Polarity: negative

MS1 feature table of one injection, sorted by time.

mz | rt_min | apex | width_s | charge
146.898 | 10.67 | 5.1e0 | 4 | -
176.832 | 10.68 | 1.1e1 | 3 | -
179.856 | 10.68 | 5.5e0 | 4 | -
112.983 | 10.69 | 7.3e0 | 8 | -
129.867 | 10.71 | 5.1e0 | 6 | -
199.807 | 10.71 | 4.5e1 | 10 | -
100.927 | 10.71 | 1.7e1 | 4 | -
173.825 | 10.71 | 4.1e0 | 6 | -
115.920 | 10.72 | 3.9e1 | 17 | -
141.871 | 10.72 | 1.6e1 | 14 | -
135.904 | 10.73 | 1.0e1 | 5 | -
270.867 | 10.73 | 5.1e0 | 3 | -
178.868 | 10.75 | 9.1e0 | 5 | -
183.015 | 10.76 | 1.1e1 | 7 | -
118.988 | 10.76 | 7.1e0 | 3 | -
186.843 | 10.76 | 5.1e0 | 6 | -
199.802 | 10.76 | 4.1e1 | 8 | -
485.278 | 10.76 | 1.8e1 | 6 | -
214.823 | 10.77 | 1.2e1 | 2 | -
173.867 | 10.78 | 1.1e1 | 5 | -
115.918 | 10.79 | 3.6e1 | 6 | -
188.849 | 10.79 | 1.0e1 | 2 | -
201.800 | 10.80 | 1.0e1 | 4 | -
155.863 | 10.80 | 5.5e0 | 5 | -
134.873 | 10.81 | 1.7e1 | 5 | -
157.863 | 10.82 | 1.3e1 | 13 | -
163.870 | 10.82 | 1.0e1 | 3 | -
101.938 | 10.82 | 7.1e0 | 4 | -
195.809 | 10.82 | 5.8e1 | 3 | -
206.973 | 10.82 | 1.2e1 | 4 | -
118.995 | 10.82 | 8.1e0 | 6 | -
135.901 | 10.82 | 8.1e0 | 4 | -
134.886 | 10.83 | 3.3e1 | 6 | -
217.854 | 10.83 | 4.1e0 | 5 | -
102.949 | 10.85 | 2.1e1 | 16 | -
164.840 | 10.85 | 1.7e1 | 3 | -
162.986 | 10.85 | 9.5e0 | 7 | -
183.009 | 10.85 | 7.1e0 | 5 | -
178.979 | 10.85 | 6.1e0 | 3 | -
157.927 | 10.85 | 4.1e0 | 5 | -
